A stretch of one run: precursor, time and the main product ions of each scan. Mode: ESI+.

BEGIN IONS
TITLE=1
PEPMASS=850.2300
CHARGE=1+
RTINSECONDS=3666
207.0309 8
237.0147 100
238.0713 31
238.9897 27
311.0519 13
312.1571 5
313.0763 4
340.9825 5
355.0385 9
356.0204 8
357.0977 8
371.0495 8
372.2260 5
373.1160 7
385.1512 4
387.0781 5
429.0423 5
431.0854 8
445.1214 6
446.0676 5
447.0744 11
709.6316 11
END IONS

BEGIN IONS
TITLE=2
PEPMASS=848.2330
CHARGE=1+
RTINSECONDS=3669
207.0357 9
237.0313 100
266.9660 3
311.0395 13
341.0120 5
355.0304 12
371.0588 14
385.0657 5
429.0885 10
445.0975 13
459.1377 6
503.0380 2
533.1495 6
707.6562 2
788.6420 3
END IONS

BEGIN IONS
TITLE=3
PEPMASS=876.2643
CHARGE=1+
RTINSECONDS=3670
184.0178 7
237.0417 12
371.1486 6
503.1427 3
575.7053 4
667.2113 3
690.6943 13
691.7308 3
733.7920 8
734.6542 100
735.7267 22
787.7865 3
789.8407 4
799.4042 9
812.7792 3
813.9872 4
815.7888 7
816.6536 12
817.5874 13
832.6782 3
857.7842 12
858.6431 7
END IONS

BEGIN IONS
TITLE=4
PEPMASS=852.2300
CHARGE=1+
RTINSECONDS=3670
163.0599 3
184.0730 18
223.0637 2
237.0791 100
238.0797 45
239.0757 57
240.0769 11
241.0712 4
311.0982 4
312.0981 3
313.0937 3
357.0658 3
668.5948 2
END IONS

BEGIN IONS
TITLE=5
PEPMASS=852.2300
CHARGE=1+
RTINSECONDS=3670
184.0466 7
207.1155 9
209.1296 7
237.0877 100
238.0750 44
239.0794 71
240.1070 17
241.0346 6
311.1240 8
312.1930 6
313.1013 14
356.1122 7
357.1023 13
371.2020 9
373.1169 9
431.1730 10
447.1554 14
449.1859 6
710.7233 14
711.7727 6
792.6635 17
793.6455 19
END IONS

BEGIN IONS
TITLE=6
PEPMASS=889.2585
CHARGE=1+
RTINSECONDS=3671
184.0028 9
604.4811 8
605.3856 10
681.6949 7
703.7028 14
704.6361 23
705.5670 15
706.7679 6
742.6545 8
801.6062 18
802.5654 13
804.5602 8
807.7083 12
825.9888 19
828.6752 26
829.6178 100
830.6863 50
831.7860 12
843.8630 12
852.8940 6
870.7051 25
871.7482 28
END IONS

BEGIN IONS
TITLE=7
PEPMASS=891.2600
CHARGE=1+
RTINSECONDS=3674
184.0047 100
185.0364 8
591.4925 4
604.2132 6
652.4489 5
705.7338 9
706.6477 13
792.6528 5
803.6589 8
804.6281 7
806.9216 6
809.7283 20
827.7914 12
830.6576 13
831.6056 31
832.6570 15
833.8091 11
845.8606 13
848.8906 5
855.8724 8
872.7314 10
873.6591 19
END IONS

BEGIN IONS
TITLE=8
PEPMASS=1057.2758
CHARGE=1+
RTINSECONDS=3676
266.9410 44
281.0181 40
340.9724 60
342.0313 18
343.1226 30
355.1478 100
356.1119 50
357.0543 61
371.1405 84
372.0875 44
373.1130 35
429.1495 48
430.0942 33
431.0580 43
433.2263 17
445.2195 73
446.0965 39
447.0850 46
519.0759 22
521.2932 20
1039.9834 30
1041.0887 18
END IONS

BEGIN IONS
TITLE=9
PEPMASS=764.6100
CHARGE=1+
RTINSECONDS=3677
183.9682 100
184.9498 30
185.9580 8
623.5251 6
639.6100 9
640.5894 11
END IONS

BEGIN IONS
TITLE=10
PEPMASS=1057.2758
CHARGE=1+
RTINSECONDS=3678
250.9728 18
266.9633 29
267.9454 15
280.9842 53
281.9996 22
325.1010 10
325.9840 9
341.0687 49
342.0369 28
355.0364 75
356.0993 42
371.0896 100
372.0410 47
429.1171 46
430.0953 45
445.1262 57
446.0606 64
503.1171 26
504.1066 16
519.1274 10
520.1573 24
1038.9888 13
END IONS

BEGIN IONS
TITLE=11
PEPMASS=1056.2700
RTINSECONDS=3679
249.0038 4
250.8478 12
266.8992 31
281.0402 31
324.8907 11
326.9543 5
340.9354 59
341.8163 4
354.9722 99
355.9330 6
371.0154 100
415.1464 5
429.0366 57
429.9827 5
431.1842 4
445.0806 83
503.1193 9
504.0303 4
519.1071 22
996.7534 5
1037.8752 8
1038.6190 14
END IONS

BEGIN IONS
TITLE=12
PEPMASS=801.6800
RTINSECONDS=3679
184.0280 100
185.0150 20
186.0810 6
659.7568 8
660.6787 100
677.7257 3
741.5778 3
742.6392 5
757.7561 2
758.6278 5
759.6199 3
782.8145 5
783.7677 21
801.6700 13
END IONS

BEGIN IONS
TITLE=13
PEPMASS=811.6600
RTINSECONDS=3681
184.0765 74
627.6064 14
628.6171 13
670.7745 2
750.7628 2
751.6127 100
752.5972 87
753.6298 3
793.7511 14
END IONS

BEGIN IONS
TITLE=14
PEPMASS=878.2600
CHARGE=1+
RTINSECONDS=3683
184.0533 4
207.0393 4
237.0580 19
311.2272 3
534.4070 3
607.2078 4
639.2612 4
693.5870 5
736.6631 11
737.7645 5
791.5852 8
796.7917 4
800.3921 5
801.4697 18
814.8124 4
818.6774 10
819.5568 17
828.4484 8
829.2275 100
859.6687 25
860.6487 25
861.6333 6
END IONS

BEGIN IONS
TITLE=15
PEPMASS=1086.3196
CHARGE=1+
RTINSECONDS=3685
267.0582 3
281.1351 10
282.1044 6
342.0847 9
355.1661 39
356.0757 25
371.1269 5
372.1188 3
429.0827 20
430.2195 6
445.1841 5
503.1668 23
504.2433 13
577.0813 4
578.2454 7
703.7021 3
1022.3552 5
1037.5297 27
1038.3763 100
1039.3201 3
1052.4221 20
1068.8881 6
END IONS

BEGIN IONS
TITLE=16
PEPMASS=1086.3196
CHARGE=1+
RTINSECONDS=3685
266.9178 9
280.9951 18
325.0453 3
327.1735 3
340.9873 9
355.0414 61
355.9973 3
371.1239 12
415.1121 2
429.0839 42
445.0970 10
503.0872 39
519.1227 5
577.1902 12
799.0792 6
815.3456 4
1021.0763 2
1035.8828 8
1037.2017 100
1037.9401 2
1051.2723 22
1067.9944 3
END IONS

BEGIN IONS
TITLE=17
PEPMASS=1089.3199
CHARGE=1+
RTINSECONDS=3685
267.0432 3
281.0516 12
282.1011 7
341.0784 6
342.1142 5
355.0715 20
356.1370 17
357.1036 19
358.0793 4
429.1648 11
430.1502 10
431.0989 12
432.1447 8
503.3075 8
504.1546 8
505.1218 12
506.1832 9
580.2732 4
1024.2484 4
1039.2194 17
1040.2468 100
1054.2552 32
END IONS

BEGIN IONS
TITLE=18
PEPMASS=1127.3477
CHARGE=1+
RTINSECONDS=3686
267.0907 35
355.1442 33
429.2083 35
498.4456 100
504.4234 28
520.0439 24
625.1227 18
638.0213 39
785.7019 19
787.6245 19
791.5865 41
814.7708 31
865.3744 22
931.9470 20
955.8551 40
965.3868 24
979.3701 33
1069.3015 34
1097.4296 30
1110.0720 55
1110.8550 31
1127.3322 38
END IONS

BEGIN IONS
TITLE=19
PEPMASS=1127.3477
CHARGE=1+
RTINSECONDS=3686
520.5996 15
688.6819 14
696.9775 14
773.6636 27
786.9639 16
817.1945 20
842.8749 17
860.2245 58
895.5255 15
920.4097 26
936.1061 19
955.5996 20
958.5414 15
978.4052 15
994.8206 17
997.7032 14
1040.7026 17
1067.2421 37
1084.0887 27
1091.7123 14
1109.4635 27
1110.1025 100
END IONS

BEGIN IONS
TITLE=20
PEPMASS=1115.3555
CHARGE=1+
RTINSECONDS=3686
267.0345 18
269.0346 11
281.0536 35
282.0374 12
341.1096 14
355.0685 100
356.0640 36
357.0894 41
371.1425 13
373.1596 14
429.1507 40
430.2249 19
431.2023 46
445.0478 17
503.2057 46
504.0968 28
505.2140 34
576.9288 12
579.2041 15
1038.6744 19
1039.3417 57
1053.2446 49
END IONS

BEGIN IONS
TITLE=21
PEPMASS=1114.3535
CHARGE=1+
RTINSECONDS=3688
266.9969 14
281.0888 39
282.1158 9
324.9946 12
340.9964 19
342.3083 7
355.0062 100
356.0379 44
371.1731 17
429.1340 63
430.0306 53
445.1443 15
446.2290 11
503.1234 30
504.1794 31
519.1581 6
577.1371 8
816.0720 6
1038.3129 59
1051.5936 8
1052.3955 32
1097.2642 6
END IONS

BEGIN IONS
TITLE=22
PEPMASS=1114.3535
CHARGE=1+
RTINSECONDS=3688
249.0216 3
250.9291 3
265.0168 5
266.9802 9
281.0787 37
324.9781 6
341.0201 23
355.0436 100
355.6779 4
371.0480 20
415.0340 3
429.1310 64
445.1036 17
503.1458 47
519.2666 7
577.1154 14
799.0205 3
1021.3043 3
1036.2522 3
1037.3380 33
1051.2485 24
1114.3651 4
END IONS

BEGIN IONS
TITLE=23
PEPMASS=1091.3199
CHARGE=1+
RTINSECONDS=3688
281.0932 1
355.0851 3
356.0900 2
357.0255 2
358.0832 2
359.0441 1
373.1437 1
429.1737 1
430.1157 2
431.1364 1
432.1813 1
503.9595 2
505.1503 2
506.1287 2
507.1244 1
580.1976 1
1025.9441 1
1040.9098 2
1042.1947 17
1055.7239 1
1056.4054 6
1091.3217 100
END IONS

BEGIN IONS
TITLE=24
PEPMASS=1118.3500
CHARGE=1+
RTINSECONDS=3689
266.9939 16
281.0155 39
282.0388 22
283.1406 15
341.9540 15
355.1052 72
356.1031 49
357.1072 100
358.1595 34
359.1031 15
429.0522 18
430.1360 22
431.1671 35
432.2162 35
505.2408 23
506.1971 31
581.0830 21
614.7822 19
632.7158 30
956.8350 19
1041.3177 65
1055.4142 67
END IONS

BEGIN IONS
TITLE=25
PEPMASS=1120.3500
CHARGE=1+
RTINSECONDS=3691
264.3217 38
281.0142 30
283.0519 37
355.0976 59
356.1231 23
357.0916 100
357.9863 43
359.1336 47
372.3203 25
430.0927 25
431.1447 62
434.0370 26
505.2310 32
506.2930 29
615.7787 58
632.7926 43
633.6827 76
1042.5662 35
1043.4496 50
1056.7080 26
1057.4395 23
1101.9514 34
END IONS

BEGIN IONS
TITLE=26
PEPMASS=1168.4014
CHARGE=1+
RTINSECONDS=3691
405.4111 21
415.0733 21
533.1082 18
545.4352 26
639.3439 21
702.0496 21
782.7803 18
825.6583 18
861.3568 24
913.8817 21
967.8529 25
992.8595 19
1005.9561 25
1012.7054 31
1019.8407 25
1036.6843 20
1065.3112 21
1115.5822 28
1123.8197 31
1150.2369 100
1151.0250 19
1151.8595 30
END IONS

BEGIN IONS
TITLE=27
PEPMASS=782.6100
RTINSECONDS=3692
183.9996 6
264.3058 3
364.2527 11
390.3051 10
391.3192 16
392.2707 37
393.2737 9
394.2927 3
419.3517 6
420.3278 6
421.3259 7
422.3315 4
446.3287 5
599.5465 3
601.6852 7
602.6639 3
619.6396 2
641.5981 100
642.3445 4
722.5952 5
723.5321 20
764.6439 13
END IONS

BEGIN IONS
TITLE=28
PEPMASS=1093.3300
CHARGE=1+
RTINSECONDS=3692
1092.4651 100
1093.3358 95
END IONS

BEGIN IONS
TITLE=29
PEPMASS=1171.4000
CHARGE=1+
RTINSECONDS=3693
534.0519 47
708.6488 46
807.7632 62
835.2064 54
933.9122 42
947.6396 48
1018.0242 46
1027.2406 46
1040.6738 46
1049.0803 43
1052.7444 55
1054.0162 40
1054.9971 45
1058.5715 42
1094.3162 43
1112.4331 40
1134.9789 85
1136.1001 100
1139.5583 65
1141.0654 42
1152.9015 69
1153.9900 92
END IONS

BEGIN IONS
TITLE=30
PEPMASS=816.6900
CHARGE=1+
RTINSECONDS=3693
124.9998 4
184.0732 100
185.0768 27
186.0776 15
END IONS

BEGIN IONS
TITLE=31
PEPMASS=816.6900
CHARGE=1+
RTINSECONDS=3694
184.0000 100
184.9861 28
185.9683 14
675.6357 3
757.6157 3
773.6515 5
797.7518 9
798.7255 19
END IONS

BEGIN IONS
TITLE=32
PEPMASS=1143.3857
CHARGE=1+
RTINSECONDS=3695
401.2078 26
508.4373 29
519.1494 31
563.3044 22
639.3595 36
698.1552 22
750.6567 24
751.5878 40
758.6310 35
774.2760 49
784.2257 29
810.0107 60
837.8427 23
839.9362 40
929.7080 31
1007.3444 27
1041.8347 25
1081.4980 28
1084.1954 30
1085.7421 51
1126.0818 40
1126.9991 100
END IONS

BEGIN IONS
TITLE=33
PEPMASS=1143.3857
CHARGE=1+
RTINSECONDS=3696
296.0894 19
356.2406 16
417.0829 19
783.3099 27
808.8304 33
809.9495 16
832.0509 19
833.8430 21
836.1941 23
868.8472 16
897.7837 26
978.3036 18
988.2390 24
1012.1184 16
1067.9202 20
1083.0709 24
1084.0665 24
1096.8853 25
1111.4062 17
1115.3367 22
1124.9655 74
1126.0300 100
END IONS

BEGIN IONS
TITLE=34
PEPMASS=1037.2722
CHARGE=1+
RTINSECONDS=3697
355.7861 20
428.3324 33
429.2282 28
430.4646 26
431.3314 33
459.4282 27
563.9282 22
632.7087 20
684.3693 21
697.7817 18
698.6733 27
727.7909 60
730.6323 45
731.5493 72
732.6167 32
755.5459 20
756.7888 22
938.0269 33
978.7335 28
992.8610 27
1018.9568 71
1019.9507 100
END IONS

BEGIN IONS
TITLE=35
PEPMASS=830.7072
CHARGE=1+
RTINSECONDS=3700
183.9898 20
185.0219 3
446.3365 6
668.6654 100
669.3914 4
770.7375 4
771.6012 6
786.2996 2
787.5520 8
811.7789 3
812.7070 12
END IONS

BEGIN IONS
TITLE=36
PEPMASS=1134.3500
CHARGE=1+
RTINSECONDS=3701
606.5493 28
611.2419 26
621.6227 23
628.8717 33
630.9549 26
637.1819 26
646.7207 41
647.6760 69
648.6678 23
652.6655 29
672.5690 22
809.9419 57
850.3901 33
972.8219 58
1001.1193 23
1071.3026 41
1074.3257 31
1099.1716 42
1101.1285 29
1102.6604 26
1115.6881 39
1116.5190 100
END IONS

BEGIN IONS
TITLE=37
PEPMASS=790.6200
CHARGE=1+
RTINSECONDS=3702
184.0246 78
185.0050 29
186.0098 13
237.0208 13
238.0989 7
239.0400 4
605.5902 100
649.6010 11
747.5260 8
772.7135 8
END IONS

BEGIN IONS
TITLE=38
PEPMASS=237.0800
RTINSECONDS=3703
116.9683 79
134.9789 9
152.9894 3
195.0362 100
237.0803 26
END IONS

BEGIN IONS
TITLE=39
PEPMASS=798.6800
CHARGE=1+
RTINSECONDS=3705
184.0269 54
613.5067 4
615.6617 5
618.6880 9
636.7842 4
655.6588 3
656.7393 3
657.6429 100
658.4277 5
738.8783 4
739.6344 29
740.6246 3
755.5035 14
756.4971 3
780.7452 70
798.6841 7
END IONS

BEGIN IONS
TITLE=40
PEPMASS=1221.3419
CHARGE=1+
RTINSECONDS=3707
355.1000 42
431.5068 47
479.0895 28
551.2023 38
569.3907 32
624.2632 38
633.2861 37
713.1973 34
783.7595 26
788.9191 49
814.6389 54
879.5436 41
901.2158 26
919.7422 50
1074.8967 47
1079.4843 51
1118.3821 62
1162.0303 27
1163.6335 34
1170.3026 27
1187.5376 70
1204.3804 100
END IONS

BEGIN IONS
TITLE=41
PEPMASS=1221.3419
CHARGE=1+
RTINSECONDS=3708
288.1895 15
341.2554 47
430.0396 19
496.3203 21
503.7005 31
624.1022 63
762.7290 24
790.0074 23
795.7072 19
827.1082 40
866.6234 25
919.4309 31
938.5192 30
1079.6146 24
1115.4181 20
1133.8341 21
1137.9690 40
1162.0011 16
1185.2054 30
1186.2893 100
1202.8419 35
1204.9249 35
END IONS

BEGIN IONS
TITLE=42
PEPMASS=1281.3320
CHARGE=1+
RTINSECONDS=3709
281.0356 43
341.1969 39
354.9767 73
370.8227 33
400.9493 52
415.1203 39
429.2480 50
430.0441 39
475.0546 35
489.1480 46
503.0896 31
549.0634 30
563.0415 100
564.1696 75
637.1332 53
638.2186 55
711.0392 34
728.2730 34
785.1428 34
786.2689 50
1245.1582 32
1263.1152 42
END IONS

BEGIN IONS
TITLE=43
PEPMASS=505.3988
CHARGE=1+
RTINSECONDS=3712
165.1035 7
221.1523 15
223.1147 7
281.0939 64
282.0102 34
283.0135 100
284.1257 5
341.1600 6
343.0556 21
416.1396 7
417.0519 38
442.0915 14
445.3836 18
447.2516 13
459.4377 12
460.3091 38
463.4102 8
469.4335 7
487.4495 81
488.5284 19
489.2407 11
496.9330 5
END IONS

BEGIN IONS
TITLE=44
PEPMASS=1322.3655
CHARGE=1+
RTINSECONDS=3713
401.0465 38
488.5597 37
518.3431 33
615.2595 38
615.8813 46
633.8018 72
684.2192 33
734.7738 38
794.6115 32
795.9200 35
839.9301 36
842.6147 69
957.7104 32
958.7117 87
1016.0364 58
1020.9028 32
1057.9103 53
1118.7166 43
1120.0824 75
1141.2887 72
1229.1561 39
1280.1903 100
END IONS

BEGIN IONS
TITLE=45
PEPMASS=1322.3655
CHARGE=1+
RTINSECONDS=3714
521.1542 36
563.0371 69
614.8658 36
616.5873 39
617.9117 40
632.7341 78
633.6378 37
723.3439 53
794.6868 100
795.8527 53
835.9120 68
884.0024 45
956.5126 49
1118.8046 65
1119.8895 89
1146.6376 37
1159.9751 53
1201.9592 45
1216.3087 94
1278.4845 42
1286.0536 43
1304.0620 56
END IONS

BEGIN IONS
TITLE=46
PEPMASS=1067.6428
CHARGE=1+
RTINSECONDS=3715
787.3306 19
843.3940 90
899.4564 100
955.5189 97
1011.5809 16
END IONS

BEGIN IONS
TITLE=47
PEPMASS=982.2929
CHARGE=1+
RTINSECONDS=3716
250.9897 14
265.0003 10
267.0662 27
281.0477 40
283.0717 9
325.0322 14
341.0151 61
355.1316 100
371.0652 94
429.0958 86
430.0767 12
431.1912 16
445.1203 88
503.0492 31
503.9093 11
505.1476 22
519.2146 22
835.8058 42
836.6876 57
922.8783 13
964.1393 31
965.1566 23
END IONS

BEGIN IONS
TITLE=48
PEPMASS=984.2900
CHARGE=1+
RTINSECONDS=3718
267.0292 44
282.0347 23
325.0488 22
341.1242 60
343.1712 23
355.1261 49
356.1381 47
357.0898 31
371.0531 100
372.1337 43
373.0463 48
429.1989 43
430.1130 42
431.0773 24
433.2936 53
434.2593 27
445.1909 70
447.1656 39
505.1616 26
837.9102 26
966.0947 23
967.0244 41
END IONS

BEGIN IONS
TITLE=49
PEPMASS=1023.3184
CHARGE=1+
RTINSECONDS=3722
402.3253 59
415.3576 33
429.1296 36
445.2150 25
681.3998 23
711.6730 38
722.1675 27
835.8737 61
836.7809 62
839.6088 22
862.7188 38
869.7999 24
903.7069 42
911.1113 26
923.7120 22
937.0229 23
963.8206 29
964.7280 52
966.7981 24
978.0450 22
1006.0494 100
1006.9800 97
END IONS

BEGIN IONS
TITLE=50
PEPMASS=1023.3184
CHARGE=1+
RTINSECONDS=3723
341.1417 13
389.2953 26
401.0605 13
415.3219 18
416.3070 24
634.6277 15
693.7133 15
753.7885 14
791.4584 15
810.7312 13
811.8640 25
835.7676 100
836.7014 20
840.8895 60
903.8806 13
922.4170 13
945.3176 13
949.6699 13
963.1643 22
978.9508 16
1004.9814 55
1006.1305 97
END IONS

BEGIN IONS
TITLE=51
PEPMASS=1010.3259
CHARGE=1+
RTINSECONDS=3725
313.3180 4
354.9625 2
375.2494 2
415.2941 7
429.1496 3
433.2457 100
434.2039 16
459.3046 5
461.4060 7
697.6235 5
992.0341 16
992.9327 13
END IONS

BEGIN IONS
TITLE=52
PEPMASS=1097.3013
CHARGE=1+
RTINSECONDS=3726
413.3701 18
489.1902 15
503.0975 22
533.6631 16
810.7825 17
819.7765 17
836.8940 24
843.0153 14
859.2675 17
869.7086 19
879.7057 14
915.5287 13
922.8407 29
940.0203 26
1007.8971 16
1010.3256 22
1035.7935 16
1039.0496 13
1040.8217 20
1041.7810 40
1042.9854 32
1080.9043 100
END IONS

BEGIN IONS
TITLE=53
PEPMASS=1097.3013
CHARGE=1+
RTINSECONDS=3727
265.2246 14
401.1337 18
450.6973 12
607.4385 36
608.5416 53
727.8868 14
732.9395 12
830.5364 13
858.7172 16
929.0417 14
930.6299 18
968.3080 15
998.2131 17
1013.0741 13
1033.9661 17
1037.4396 15
1039.9553 42
1040.7975 100
1041.8354 37
1053.2091 13
1079.2377 66
1080.0970 52
END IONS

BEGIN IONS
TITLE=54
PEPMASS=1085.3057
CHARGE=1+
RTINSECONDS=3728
250.9730 13
265.1936 20
266.9525 13
281.1195 33
282.1024 22
297.1587 13
325.0396 25
341.0986 69
342.0568 13
355.0052 76
356.0962 60
356.9860 13
371.1006 89
372.1046 51
429.1430 32
430.2211 31
445.1379 100
446.2107 41
519.3763 31
520.2484 18
603.6305 19
1067.1230 71
END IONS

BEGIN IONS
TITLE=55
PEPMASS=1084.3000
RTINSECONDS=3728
249.0803 6
251.0195 14
267.0477 13
281.0756 29
324.9904 20
341.1234 38
355.0925 100
371.0959 92
381.2367 7
415.3973 10
429.1189 39
445.1266 87
503.2610 14
519.2276 20
628.7954 9
833.1975 6
915.1022 7
982.2638 8
1005.9081 8
1024.0779 10
1028.5610 7
1065.9607 38
END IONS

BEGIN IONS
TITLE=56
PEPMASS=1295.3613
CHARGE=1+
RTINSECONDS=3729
282.1656 5
341.9239 9
355.1502 18
356.1427 5
357.1733 5
371.1351 4
429.2030 16
430.0512 10
431.1277 3
447.2482 5
503.1081 5
552.5378 3
682.3588 2
801.4707 4
811.0979 3
958.7137 3
1022.3506 5
1039.4496 3
1243.9922 3
1259.9075 5
1261.2887 100
END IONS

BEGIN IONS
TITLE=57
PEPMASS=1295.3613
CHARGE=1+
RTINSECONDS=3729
340.9299 3
355.1427 3
356.0142 3
372.1579 3
416.0651 3
429.3110 25
430.1128 14
445.1020 11
464.1686 4
503.2289 10
504.2295 6
816.3016 4
890.3759 3
945.1260 3
947.4060 4
961.7444 5
1022.3494 5
1233.3347 4
1241.7603 3
1244.4213 8
1259.0056 9
1260.1858 100
END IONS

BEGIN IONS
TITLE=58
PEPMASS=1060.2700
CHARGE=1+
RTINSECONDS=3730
281.0302 50
282.0809 28
283.0348 34
341.1254 35
342.0890 34
343.1247 64
355.0329 64
356.1912 37
357.1478 99
358.1497 57
359.1677 31
371.0815 64
372.1886 78
373.1066 100
374.1521 35
429.1466 28
430.3218 45
445.1861 43
446.2198 50
447.2291 66
520.3822 27
1042.0475 27
END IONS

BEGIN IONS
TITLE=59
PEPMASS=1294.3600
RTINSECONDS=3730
281.1685 13
283.2504 5
306.0283 3
341.1264 9
355.0291 23
371.1027 4
429.1313 24
434.4307 2
445.3726 3
503.1606 4
536.3566 2
576.1063 5
577.1630 8
593.1727 6
863.7710 3
1024.2849 4
1037.1144 5
1243.2966 4
1258.5720 14
1259.4789 100
1276.3809 6
1277.1953 4
END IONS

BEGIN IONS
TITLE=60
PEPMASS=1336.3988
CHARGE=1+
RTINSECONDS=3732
628.6964 51
725.7201 37
807.0411 34
830.7750 83
891.3246 77
904.4481 55
948.3859 27
1067.0743 52
1113.4242 55
1194.8553 71
1276.2618 71
1278.4769 39
1301.0156 24
1319.1277 100
1320.0063 12
END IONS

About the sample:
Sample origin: Mus musculus
Acquired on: LTQ Orbitrap Velos
Study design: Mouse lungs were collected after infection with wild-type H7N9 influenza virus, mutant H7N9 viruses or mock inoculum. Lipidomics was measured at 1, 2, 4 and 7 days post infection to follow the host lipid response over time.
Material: lung
Time: 4 days
Treatment: mock infection (PBS)
Method: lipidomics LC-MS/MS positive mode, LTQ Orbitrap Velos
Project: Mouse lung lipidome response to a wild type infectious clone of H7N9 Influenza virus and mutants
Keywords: omics, lipidomics, H7N9
MassIVE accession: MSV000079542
